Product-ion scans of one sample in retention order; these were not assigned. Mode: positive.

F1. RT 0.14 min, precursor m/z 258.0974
ion 156.076: 20; ion 161.211: 18; ion 198.029: 29; ion 202.196: 12; ion 212.167: 48; ion 215.156: 16; ion 216.903: 13; ion 239.201: 31; ion 240.187: 38; ion 241.189: 100

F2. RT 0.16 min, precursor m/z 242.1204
ion 156.943: 15; ion 182.184: 79; ion 184.086: 10; ion 187.169: 21; ion 189.202: 15; ion 195.191: 18; ion 210.179: 18; ion 223.068: 41; ion 224.096: 100; ion 225.158: 46

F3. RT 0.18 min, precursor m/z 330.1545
ion 186.084: 100; ion 225.162: 23; ion 244.970: 48; ion 247.979: 50; ion 270.078: 26; ion 271.084: 20; ion 271.978: 36; ion 311.244: 48; ion 312.284: 28; ion 313.158: 66

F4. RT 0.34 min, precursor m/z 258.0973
ion 157.163: 23; ion 159.191: 19; ion 185.991: 43; ion 197.987: 30; ion 202.188: 25; ion 215.081: 18; ion 216.912: 47; ion 230.167: 21; ion 240.203: 100; ion 241.137: 82

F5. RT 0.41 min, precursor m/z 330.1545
ion 145.138: 27; ion 186.137: 100; ion 210.921: 16; ion 244.838: 65; ion 248.058: 54; ion 258.125: 16; ion 268.960: 18; ion 270.173: 36; ion 312.256: 76; ion 313.223: 98

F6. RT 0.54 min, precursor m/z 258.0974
ion 140.013: 16; ion 144.002: 11; ion 183.203: 18; ion 186.157: 29; ion 197.081: 17; ion 199.153: 14; ion 217.028: 51; ion 223.138: 20; ion 240.243: 43; ion 241.199: 100

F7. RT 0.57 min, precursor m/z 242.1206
ion 108.029: 16; ion 114.105: 9; ion 121.161: 9; ion 157.023: 11; ion 169.134: 12; ion 182.078: 100; ion 183.176: 18; ion 201.070: 31; ion 206.234: 15; ion 225.133: 16

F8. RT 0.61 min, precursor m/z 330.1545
ion 185.960: 100; ion 187.109: 17; ion 211.031: 51; ion 244.945: 39; ion 247.994: 31; ion 272.198: 47; ion 295.130: 25; ion 311.309: 17; ion 312.129: 73; ion 313.089: 57

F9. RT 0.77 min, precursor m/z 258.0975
ion 81.101: 50; ion 97.109: 42; ion 141.027: 44; ion 159.158: 38; ion 185.868: 77; ion 195.124: 43; ion 216.976: 60; ion 230.783: 81; ion 239.162: 50; ion 240.249: 100

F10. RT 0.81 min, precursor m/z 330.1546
ion 186.174: 51; ion 187.035: 25; ion 245.033: 37; ion 248.085: 75; ion 249.108: 43; ion 270.093: 29; ion 272.132: 32; ion 303.175: 22; ion 312.134: 100; ion 313.187: 76

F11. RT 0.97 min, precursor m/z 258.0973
ion 159.994: 22; ion 168.197: 12; ion 185.123: 14; ion 214.197: 16; ion 216.022: 16; ion 217.012: 35; ion 222.215: 13; ion 235.092: 31; ion 240.186: 34; ion 241.199: 100

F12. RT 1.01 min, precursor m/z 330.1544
ion 128.998: 32; ion 145.177: 19; ion 186.051: 100; ion 221.235: 18; ion 245.009: 20; ion 247.865: 45; ion 248.851: 25; ion 272.200: 56; ion 311.317: 44; ion 313.220: 57

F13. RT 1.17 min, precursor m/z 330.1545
ion 186.092: 29; ion 187.148: 34; ion 247.968: 24; ion 269.995: 52; ion 272.094: 23; ion 287.887: 27; ion 301.289: 24; ion 311.322: 48; ion 312.245: 100; ion 313.174: 35

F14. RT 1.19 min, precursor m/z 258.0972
ion 135.019: 27; ion 151.101: 37; ion 168.204: 54; ion 186.084: 52; ion 195.951: 37; ion 197.926: 35; ion 215.882: 46; ion 218.048: 26; ion 239.126: 100; ion 240.282: 79

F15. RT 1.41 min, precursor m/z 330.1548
ion 145.112: 30; ion 186.045: 100; ion 238.935: 27; ion 248.011: 48; ion 249.033: 21; ion 256.195: 22; ion 270.019: 38; ion 271.026: 28; ion 312.243: 74; ion 313.313: 83

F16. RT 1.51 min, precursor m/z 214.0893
ion 123.079: 24; ion 136.060: 14; ion 141.890: 13; ion 154.100: 13; ion 155.870: 24; ion 173.047: 65; ion 178.096: 23; ion 179.125: 13; ion 196.185: 59; ion 197.090: 100

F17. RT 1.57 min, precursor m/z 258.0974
ion 95.122: 10; ion 172.099: 11; ion 186.114: 15; ion 198.189: 12; ion 199.985: 20; ion 216.981: 100; ion 223.139: 17; ion 237.925: 29; ion 240.141: 63; ion 241.072: 24

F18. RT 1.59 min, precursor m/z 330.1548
ion 183.158: 26; ion 186.084: 100; ion 245.023: 21; ion 247.883: 39; ion 249.129: 18; ion 258.098: 24; ion 287.949: 17; ion 299.927: 17; ion 312.262: 97; ion 313.196: 52

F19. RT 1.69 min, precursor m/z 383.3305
ion 107.131: 15; ion 157.137: 17; ion 163.158: 15; ion 175.164: 11; ion 247.222: 23; ion 323.053: 10; ion 324.993: 10; ion 355.363: 10; ion 365.305: 100; ion 366.296: 14

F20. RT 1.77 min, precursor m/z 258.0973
ion 161.117: 20; ion 186.235: 22; ion 186.953: 13; ion 212.145: 12; ion 215.009: 16; ion 216.959: 34; ion 227.973: 11; ion 230.955: 11; ion 240.147: 38; ion 241.237: 100

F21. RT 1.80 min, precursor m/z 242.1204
ion 79.102: 23; ion 81.055: 18; ion 182.163: 97; ion 198.063: 27; ion 199.132: 24; ion 200.158: 18; ion 219.106: 20; ion 224.234: 75; ion 225.136: 100; ion 226.105: 27

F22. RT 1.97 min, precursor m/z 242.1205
ion 130.069: 24; ion 169.212: 37; ion 182.193: 82; ion 198.065: 21; ion 199.135: 33; ion 200.010: 34; ion 200.930: 100; ion 223.111: 26; ion 224.069: 92; ion 225.087: 53

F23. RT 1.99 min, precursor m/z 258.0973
ion 143.053: 23; ion 168.054: 31; ion 182.111: 22; ion 186.097: 24; ion 191.128: 50; ion 197.247: 22; ion 216.078: 34; ion 216.914: 59; ion 239.029: 47; ion 241.172: 100

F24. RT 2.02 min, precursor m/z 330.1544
ion 186.103: 98; ion 244.875: 41; ion 248.053: 79; ion 255.116: 32; ion 270.013: 100; ion 272.221: 56; ion 285.035: 36; ion 311.683: 94; ion 312.670: 78; ion 313.314: 45

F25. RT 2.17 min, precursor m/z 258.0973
ion 80.983: 18; ion 183.063: 38; ion 186.187: 18; ion 197.084: 22; ion 202.122: 23; ion 212.133: 35; ion 216.923: 89; ion 239.178: 27; ion 240.179: 81; ion 241.156: 100

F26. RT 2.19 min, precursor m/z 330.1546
ion 145.053: 28; ion 186.102: 63; ion 253.028: 30; ion 253.960: 37; ion 258.206: 30; ion 269.897: 28; ion 271.050: 26; ion 272.216: 51; ion 311.297: 28; ion 312.374: 100

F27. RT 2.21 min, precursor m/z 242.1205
ion 137.077: 25; ion 149.108: 13; ion 156.137: 40; ion 157.178: 20; ion 182.193: 100; ion 183.163: 14; ion 200.164: 23; ion 201.056: 39; ion 223.227: 48; ion 225.119: 44

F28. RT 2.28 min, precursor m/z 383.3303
ion 81.108: 9; ion 157.093: 13; ion 163.124: 14; ion 175.098: 8; ion 177.058: 7; ion 257.290: 8; ion 284.924: 40; ion 325.269: 7; ion 365.234: 100; ion 366.265: 9

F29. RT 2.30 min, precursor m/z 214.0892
ion 98.887: 16; ion 122.065: 16; ion 123.049: 17; ion 126.076: 17; ion 150.074: 22; ion 155.085: 15; ion 156.144: 19; ion 161.134: 21; ion 182.033: 17; ion 196.155: 100

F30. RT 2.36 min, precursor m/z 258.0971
ion 104.141: 23; ion 106.032: 11; ion 161.205: 11; ion 182.166: 13; ion 199.148: 15; ion 203.189: 12; ion 226.112: 33; ion 228.283: 10; ion 240.122: 100; ion 241.120: 70

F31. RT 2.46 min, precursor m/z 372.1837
ion 115.094: 2; ion 121.067: 1; ion 128.953: 2; ion 133.086: 1; ion 159.120: 1; ion 186.058: 4; ion 187.151: 1; ion 372.181: 100

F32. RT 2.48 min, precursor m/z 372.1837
ion 177.171: 16; ion 260.928: 16; ion 283.145: 17; ion 286.814: 15; ion 312.046: 19; ion 314.266: 17; ion 315.057: 15; ion 327.114: 43; ion 354.265: 54; ion 355.241: 100

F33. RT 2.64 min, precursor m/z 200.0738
ion 140.007: 86; ion 141.999: 7; ion 154.193: 7; ion 156.187: 9; ion 158.038: 21; ion 158.995: 81; ion 168.208: 10; ion 175.929: 6; ion 182.037: 100; ion 183.162: 15

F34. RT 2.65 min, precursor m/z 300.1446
ion 109.118: 20; ion 142.158: 13; ion 149.021: 22; ion 211.265: 18; ion 222.226: 34; ion 239.212: 21; ion 269.153: 24; ion 272.130: 28; ion 282.183: 93; ion 283.161: 100

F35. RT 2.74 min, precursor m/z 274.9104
ion 128.953: 100; ion 234.918: 16; ion 274.910: 4

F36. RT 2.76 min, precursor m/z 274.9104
ion 128.992: 26; ion 177.160: 22; ion 193.147: 16; ion 217.200: 16; ion 218.248: 19; ion 229.108: 26; ion 247.190: 12; ion 256.308: 34; ion 257.207: 100; ion 258.196: 11

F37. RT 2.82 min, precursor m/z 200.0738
ion 100.133: 5; ion 140.050: 100; ion 155.153: 5; ion 157.961: 12; ion 158.975: 72; ion 160.083: 5; ion 164.180: 8; ion 168.086: 2; ion 182.055: 61

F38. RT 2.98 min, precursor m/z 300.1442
ion 168.058: 15; ion 203.198: 95; ion 225.249: 15; ion 226.249: 22; ion 240.174: 18; ion 255.736: 16; ion 259.037: 14; ion 268.098: 21; ion 282.160: 20; ion 283.203: 100

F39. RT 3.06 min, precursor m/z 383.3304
ion 157.034: 3; ion 163.138: 4; ion 175.104: 3; ion 247.228: 8; ion 253.212: 3; ion 300.993: 2; ion 323.117: 4; ion 365.230: 34; ion 366.220: 4; ion 383.330: 100

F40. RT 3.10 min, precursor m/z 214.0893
ion 128.026: 15; ion 141.046: 12; ion 154.103: 27; ion 157.084: 14; ion 166.164: 18; ion 168.168: 31; ion 172.101: 13; ion 179.218: 77; ion 182.093: 17; ion 197.097: 100

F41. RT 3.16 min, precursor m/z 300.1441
ion 168.107: 20; ion 227.984: 20; ion 240.076: 41; ion 253.288: 19; ion 254.300: 15; ion 256.146: 16; ion 268.325: 18; ion 282.226: 51; ion 283.193: 100; ion 291.264: 26

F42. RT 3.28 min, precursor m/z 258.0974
ion 132.003: 17; ion 170.015: 12; ion 183.190: 33; ion 195.918: 23; ion 198.127: 26; ion 199.224: 19; ion 212.076: 15; ion 216.947: 52; ion 240.154: 100; ion 241.133: 92

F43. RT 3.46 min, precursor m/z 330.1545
ion 186.123: 72; ion 244.985: 57; ion 248.082: 51; ion 253.101: 36; ion 258.199: 31; ion 269.905: 42; ion 285.312: 59; ion 297.248: 100; ion 312.264: 66; ion 313.300: 93

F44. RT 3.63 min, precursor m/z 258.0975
ion 106.103: 17; ion 153.005: 13; ion 167.975: 9; ion 187.146: 12; ion 198.027: 70; ion 200.044: 37; ion 201.139: 9; ion 215.050: 47; ion 240.070: 71; ion 241.140: 100

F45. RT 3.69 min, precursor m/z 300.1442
ion 125.040: 16; ion 168.200: 14; ion 238.164: 13; ion 240.130: 30; ion 241.271: 14; ion 242.227: 13; ion 247.158: 10; ion 267.100: 14; ion 282.044: 98; ion 283.154: 100

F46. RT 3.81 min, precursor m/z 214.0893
ion 88.051: 46; ion 126.087: 33; ion 156.128: 6; ion 157.110: 22; ion 158.024: 23; ion 161.171: 44; ion 172.055: 29; ion 196.173: 100; ion 197.119: 87

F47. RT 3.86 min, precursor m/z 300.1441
ion 168.159: 11; ion 199.090: 12; ion 240.162: 19; ion 255.156: 10; ion 258.090: 10; ion 258.988: 17; ion 263.243: 10; ion 264.256: 15; ion 282.260: 100; ion 283.082: 80

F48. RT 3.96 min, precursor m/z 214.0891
ion 57.995: 25; ion 109.083: 28; ion 154.034: 39; ion 158.150: 22; ion 168.028: 60; ion 172.099: 100; ion 173.002: 72; ion 179.203: 50; ion 186.175: 74; ion 196.120: 30

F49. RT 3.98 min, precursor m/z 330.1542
ion 186.083: 92; ion 238.243: 27; ion 254.037: 33; ion 268.243: 40; ion 270.112: 80; ion 272.131: 61; ion 288.685: 59; ion 311.291: 30; ion 312.313: 100; ion 313.188: 41

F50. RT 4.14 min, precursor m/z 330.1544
ion 176.998: 21; ion 186.120: 33; ion 219.173: 29; ion 270.093: 33; ion 271.031: 68; ion 272.226: 31; ion 272.955: 32; ion 286.946: 26; ion 312.192: 100; ion 313.215: 65

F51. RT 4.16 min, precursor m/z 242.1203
ion 147.101: 28; ion 149.183: 37; ion 154.112: 24; ion 182.131: 99; ion 196.102: 25; ion 199.235: 32; ion 201.032: 52; ion 207.185: 25; ion 224.225: 100; ion 225.176: 37

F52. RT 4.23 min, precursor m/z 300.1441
ion 106.115: 13; ion 110.011: 13; ion 197.137: 16; ion 240.060: 43; ion 242.198: 13; ion 257.100: 18; ion 264.007: 33; ion 282.027: 60; ion 283.029: 100; ion 292.022: 17

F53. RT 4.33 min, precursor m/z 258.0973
ion 159.070: 42; ion 171.137: 25; ion 186.211: 26; ion 187.042: 27; ion 198.214: 57; ion 201.110: 28; ion 215.025: 27; ion 217.039: 80; ion 240.192: 28; ion 241.239: 100

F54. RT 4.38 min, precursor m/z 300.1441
ion 81.013: 16; ion 171.103: 19; ion 200.015: 22; ion 240.058: 29; ion 241.068: 16; ion 242.122: 31; ion 257.027: 21; ion 258.077: 33; ion 282.048: 100; ion 283.190: 87

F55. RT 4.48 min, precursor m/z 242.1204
ion 122.026: 16; ion 156.124: 13; ion 182.192: 66; ion 196.168: 12; ion 197.163: 21; ion 198.972: 58; ion 200.894: 16; ion 214.257: 12; ion 219.090: 18; ion 225.227: 100

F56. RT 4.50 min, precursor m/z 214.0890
ion 88.104: 20; ion 125.096: 26; ion 152.001: 24; ion 154.012: 32; ion 158.046: 100; ion 170.188: 27; ion 171.083: 29; ion 172.980: 44; ion 197.183: 69; ion 212.129: 20

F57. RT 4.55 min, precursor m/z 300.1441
ion 170.200: 10; ion 206.005: 13; ion 235.937: 14; ion 240.175: 29; ion 243.964: 15; ion 258.161: 11; ion 259.039: 29; ion 264.203: 19; ion 282.221: 61; ion 283.176: 100

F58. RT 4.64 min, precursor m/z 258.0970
ion 104.143: 25; ion 198.952: 24; ion 216.075: 54; ion 216.924: 76; ion 223.106: 26; ion 228.806: 59; ion 230.274: 78; ion 232.790: 29; ion 234.929: 24; ion 241.123: 100

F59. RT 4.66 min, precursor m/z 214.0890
ion 122.087: 12; ion 123.081: 9; ion 150.033: 11; ion 156.177: 8; ion 172.021: 7; ion 172.891: 59; ion 182.079: 7; ion 185.082: 10; ion 196.068: 100; ion 197.046: 34

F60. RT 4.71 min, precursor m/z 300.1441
ion 209.246: 9; ion 238.945: 13; ion 240.065: 15; ion 241.089: 16; ion 257.081: 15; ion 258.892: 12; ion 265.278: 12; ion 268.271: 15; ion 282.223: 100; ion 283.256: 52

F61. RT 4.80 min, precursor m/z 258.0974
ion 117.159: 18; ion 198.228: 32; ion 216.136: 23; ion 216.982: 81; ion 220.071: 39; ion 220.780: 20; ion 229.195: 13; ion 230.151: 21; ion 240.136: 100; ion 241.253: 68

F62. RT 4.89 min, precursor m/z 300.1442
ion 199.067: 12; ion 215.121: 11; ion 240.262: 23; ion 242.242: 30; ion 244.277: 8; ion 256.203: 21; ion 257.217: 15; ion 282.273: 64; ion 283.252: 100; ion 291.798: 11

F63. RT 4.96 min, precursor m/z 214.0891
ion 81.055: 76; ion 100.111: 19; ion 127.930: 14; ion 138.924: 14; ion 154.038: 25; ion 156.083: 14; ion 157.930: 12; ion 172.195: 28; ion 186.070: 35; ion 196.096: 100

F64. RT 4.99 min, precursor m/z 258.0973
ion 113.049: 22; ion 143.083: 42; ion 165.179: 22; ion 198.077: 21; ion 200.997: 39; ion 215.228: 19; ion 216.965: 44; ion 230.215: 19; ion 240.302: 86; ion 241.180: 100

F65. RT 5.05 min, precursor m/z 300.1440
ion 198.970: 16; ion 214.930: 10; ion 229.254: 9; ion 238.143: 12; ion 240.136: 45; ion 241.074: 15; ion 242.071: 9; ion 254.110: 15; ion 282.187: 100; ion 283.223: 84

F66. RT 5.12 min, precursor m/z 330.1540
ion 186.069: 52; ion 256.276: 28; ion 267.137: 27; ion 269.247: 37; ion 270.236: 34; ion 272.115: 36; ion 288.989: 35; ion 295.170: 29; ion 312.204: 100; ion 313.178: 39

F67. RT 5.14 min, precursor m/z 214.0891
ion 99.040: 5; ion 121.028: 4; ion 154.166: 47; ion 158.190: 9; ion 172.044: 29; ion 173.026: 64; ion 179.064: 75; ion 196.106: 100; ion 197.149: 68

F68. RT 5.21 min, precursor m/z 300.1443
ion 135.117: 16; ion 140.095: 26; ion 163.125: 21; ion 189.193: 16; ion 197.251: 14; ion 200.107: 18; ion 240.052: 17; ion 272.286: 19; ion 281.293: 25; ion 283.254: 100

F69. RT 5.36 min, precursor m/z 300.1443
ion 121.139: 23; ion 187.162: 20; ion 198.947: 31; ion 208.115: 22; ion 214.228: 15; ion 239.952: 48; ion 258.940: 40; ion 265.097: 15; ion 282.151: 45; ion 283.185: 100

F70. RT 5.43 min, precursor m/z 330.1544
ion 162.176: 14; ion 186.010: 41; ion 245.016: 22; ion 247.132: 15; ion 248.156: 39; ion 270.073: 100; ion 287.006: 13; ion 288.323: 17; ion 294.017: 19; ion 313.188: 87

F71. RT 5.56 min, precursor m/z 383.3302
ion 157.033: 4; ion 163.141: 4; ion 247.232: 5; ion 253.152: 5; ion 322.994: 4; ion 325.052: 4; ion 355.410: 2; ion 365.310: 30; ion 366.263: 7; ion 383.325: 100

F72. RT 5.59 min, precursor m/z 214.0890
ion 97.885: 38; ion 123.160: 24; ion 128.035: 30; ion 155.130: 47; ion 156.166: 31; ion 156.968: 33; ion 169.959: 83; ion 173.053: 54; ion 179.169: 50; ion 197.160: 100

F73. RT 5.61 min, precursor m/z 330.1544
ion 185.975: 74; ion 245.021: 32; ion 247.913: 55; ion 267.216: 31; ion 268.134: 100; ion 270.126: 44; ion 289.015: 29; ion 311.350: 72; ion 312.309: 61; ion 313.247: 75

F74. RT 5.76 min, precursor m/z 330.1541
ion 145.101: 22; ion 186.113: 60; ion 254.053: 22; ion 270.221: 36; ion 271.079: 46; ion 288.361: 25; ion 295.208: 30; ion 311.339: 28; ion 312.294: 100; ion 313.135: 51

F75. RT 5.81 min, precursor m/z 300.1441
ion 106.095: 19; ion 214.930: 17; ion 240.105: 55; ion 242.121: 15; ion 243.186: 23; ion 258.234: 27; ion 259.149: 17; ion 268.286: 13; ion 282.118: 100; ion 283.203: 72

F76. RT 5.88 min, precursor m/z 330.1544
ion 145.172: 36; ion 186.097: 59; ion 244.959: 36; ion 247.926: 54; ion 268.237: 39; ion 270.248: 56; ion 271.769: 38; ion 311.181: 65; ion 312.179: 64; ion 313.162: 100

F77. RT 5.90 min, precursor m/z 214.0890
ion 57.969: 49; ion 128.105: 12; ion 138.016: 20; ion 154.992: 21; ion 158.194: 35; ion 169.106: 18; ion 179.168: 49; ion 186.114: 25; ion 196.226: 100; ion 197.175: 94

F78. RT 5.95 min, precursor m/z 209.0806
ion 139.118: 2; ion 149.036: 100; ion 167.058: 56; ion 190.991: 92

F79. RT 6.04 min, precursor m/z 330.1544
ion 186.094: 40; ion 219.204: 22; ion 254.042: 16; ion 268.286: 28; ion 270.305: 58; ion 271.181: 18; ion 289.025: 40; ion 311.387: 36; ion 312.355: 100; ion 313.234: 77

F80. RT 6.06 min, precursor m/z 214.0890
ion 69.994: 17; ion 94.943: 22; ion 154.192: 70; ion 157.203: 100; ion 157.995: 23; ion 168.050: 21; ion 173.002: 17; ion 179.210: 50; ion 186.220: 96; ion 190.841: 35

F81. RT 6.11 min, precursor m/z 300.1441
ion 199.045: 13; ion 207.185: 11; ion 227.239: 9; ion 239.891: 60; ion 240.990: 12; ion 244.966: 9; ion 259.052: 30; ion 265.202: 28; ion 282.184: 100; ion 283.149: 40

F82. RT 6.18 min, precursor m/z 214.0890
ion 131.060: 20; ion 156.099: 41; ion 157.096: 13; ion 158.102: 21; ion 161.107: 18; ion 168.189: 30; ion 172.182: 14; ion 183.991: 19; ion 196.132: 100; ion 197.159: 98

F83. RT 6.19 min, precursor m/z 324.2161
ion 118.972: 78; ion 126.879: 66; ion 212.106: 87; ion 242.034: 97; ion 245.087: 78; ion 268.168: 100; ion 287.728: 64

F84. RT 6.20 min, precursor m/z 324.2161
ion 123.132: 4; ion 239.085: 5; ion 264.015: 12; ion 265.151: 6; ion 266.082: 8; ion 278.226: 5; ion 279.170: 100; ion 305.177: 7; ion 306.202: 34; ion 307.215: 5

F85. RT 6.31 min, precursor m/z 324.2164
ion 106.064: 40; ion 128.953: 66; ion 164.920: 100; ion 180.978: 61; ion 211.110: 33; ion 242.029: 46; ion 263.823: 40; ion 268.168: 50; ion 272.155: 42; ion 277.127: 36

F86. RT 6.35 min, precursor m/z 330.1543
ion 158.855: 16; ion 186.145: 31; ion 248.222: 17; ion 255.004: 20; ion 268.331: 100; ion 270.319: 22; ion 272.186: 21; ion 311.232: 23; ion 312.253: 64; ion 313.208: 35

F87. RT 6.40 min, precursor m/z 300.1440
ion 204.129: 24; ion 232.133: 38; ion 240.053: 29; ion 242.120: 31; ion 245.175: 33; ion 256.023: 19; ion 259.002: 36; ion 282.334: 33; ion 283.300: 100; ion 291.235: 33

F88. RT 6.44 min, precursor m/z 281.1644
ion 104.992: 100; ion 149.024: 16; ion 150.026: 28; ion 151.028: 24; ion 164.921: 21; ion 177.030: 6; ion 198.895: 9; ion 220.970: 9; ion 254.944: 15; ion 263.237: 9

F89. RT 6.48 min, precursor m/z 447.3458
ion 141.093: 75; ion 142.131: 67; ion 288.990: 76; ion 290.169: 100; ion 307.265: 18; ion 308.227: 25; ion 387.932: 17; ion 430.313: 25; ion 439.682: 20; ion 440.333: 17

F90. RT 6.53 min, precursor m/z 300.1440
ion 214.857: 23; ion 225.168: 18; ion 240.007: 80; ion 241.976: 20; ion 253.935: 23; ion 259.067: 31; ion 264.161: 29; ion 268.287: 19; ion 281.706: 24; ion 283.260: 100

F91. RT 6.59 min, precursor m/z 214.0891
ion 88.095: 33; ion 119.077: 12; ion 127.951: 45; ion 141.078: 11; ion 158.004: 12; ion 172.159: 37; ion 173.015: 100; ion 184.091: 11; ion 196.061: 50; ion 197.086: 89

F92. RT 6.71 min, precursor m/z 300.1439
ion 200.230: 14; ion 225.236: 18; ion 240.002: 45; ion 243.257: 17; ion 257.103: 19; ion 258.162: 37; ion 259.076: 83; ion 277.074: 24; ion 282.317: 100; ion 283.252: 52

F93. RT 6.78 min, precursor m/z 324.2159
ion 92.074: 21; ion 128.954: 25; ion 128.970: 18; ion 164.920: 30; ion 203.879: 17; ion 212.107: 42; ion 242.032: 29; ion 246.086: 16; ion 268.169: 100

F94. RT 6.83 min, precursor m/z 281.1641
ion 95.086: 9; ion 104.992: 100; ion 123.115: 7; ion 149.023: 8; ion 150.027: 17; ion 151.028: 15; ion 164.920: 39; ion 198.896: 9; ion 220.968: 10; ion 254.947: 10

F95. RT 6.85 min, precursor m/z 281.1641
ion 104.972: 24; ion 150.030: 12; ion 151.062: 18; ion 205.246: 13; ion 206.100: 51; ion 207.017: 100; ion 221.097: 20; ion 222.799: 9; ion 245.207: 16; ion 263.169: 51

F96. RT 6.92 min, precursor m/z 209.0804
ion 149.013: 100; ion 167.012: 53; ion 191.018: 85

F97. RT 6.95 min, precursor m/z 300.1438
ion 126.159: 31; ion 161.168: 31; ion 200.192: 54; ion 240.156: 83; ion 244.150: 51; ion 245.164: 46; ion 254.949: 28; ion 259.157: 34; ion 277.116: 47; ion 282.342: 100

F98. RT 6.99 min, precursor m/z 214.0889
ion 79.107: 25; ion 114.113: 28; ion 155.142: 73; ion 157.150: 78; ion 157.996: 19; ion 171.129: 13; ion 172.089: 20; ion 184.999: 7; ion 186.143: 23; ion 196.142: 100

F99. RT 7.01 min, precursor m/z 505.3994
ion 385.229: 66; ion 420.900: 35; ion 422.937: 45; ion 445.203: 51; ion 446.685: 44; ion 460.989: 46; ion 469.140: 24; ion 487.278: 100; ion 488.278: 82; ion 496.812: 32

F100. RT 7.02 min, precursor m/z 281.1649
ion 95.086: 5; ion 104.992: 100; ion 149.024: 11; ion 150.026: 16; ion 151.027: 11; ion 164.920: 24; ion 198.895: 9; ion 220.970: 14; ion 236.937: 6; ion 254.947: 11

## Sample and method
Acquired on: LTQ Velos ETD
This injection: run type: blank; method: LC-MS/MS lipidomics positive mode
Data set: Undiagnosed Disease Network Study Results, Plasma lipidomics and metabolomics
